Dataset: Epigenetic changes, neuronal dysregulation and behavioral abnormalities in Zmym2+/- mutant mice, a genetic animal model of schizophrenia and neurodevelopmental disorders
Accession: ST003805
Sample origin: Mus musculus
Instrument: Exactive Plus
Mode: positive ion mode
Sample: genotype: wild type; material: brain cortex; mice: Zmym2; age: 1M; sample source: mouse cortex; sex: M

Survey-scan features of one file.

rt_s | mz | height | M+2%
29 | 236.072 | 5.2e6 | -
29 | 449.154 | 8.3e5 | -
33 | 252.046 | 1.1e6 | 9
35 | 296.066 | 1.8e7 | 7
35 | 449.118 | 9.6e5 | 6
35 | 280.092 | 4.2e6 | 1
35 | 258.110 | 1.2e7 | 1
36 | 263.146 | 1.5e6 | -
38 | 400.158 | 1.9e6 | 3
39 | 575.126 | 1.1e6 | 10
39 | 307.044 | 4.9e6 | 7
39 | 241.155 | 7.6e5 | -
40 | 559.152 | 8.1e5 | 5
41 | 427.109 | 2.3e6 | 3
41 | 291.070 | 1.9e6 | 1
47 | 275.074 | 1.5e6 | 2
48 | 289.090 | 8.6e5 | 2
49 | 257.064 | 1.3e6 | -
49 | 278.234 | 2.4e6 | 1
49 | 246.207 | 2.0e6 | 1
191 | 320.280 | 9.7e5 | 2
204 | 334.296 | 1.1e6 | 3
204 | 394.208 | 8.3e5 | -
205 | 449.155 | 1.1e6 | -
212 | 233.118 | 9.2e5 | -
212 | 480.245 | 8.7e5 | 4
212 | 348.312 | 7.7e5 | 3
215 | 246.243 | 1.1e6 | -
218 | 226.181 | 1.5e6 | -
219 | 566.282 | 7.6e5 | 7
220 | 282.204 | 3.5e6 | 1
220 | 228.196 | 3.1e6 | 1
220 | 362.327 | 7.8e5 | 3
220 | 250.178 | 1.1e6 | -
220 | 378.213 | 8.3e5 | -
224 | 276.196 | 8.8e6 | 2
224 | 316.189 | 6.8e6 | 2
226 | 327.009 | 2.8e6 | 97
226 | 331.003 | 8.9e5 | 9
227 | 223.064 | 1.2e6 | 11
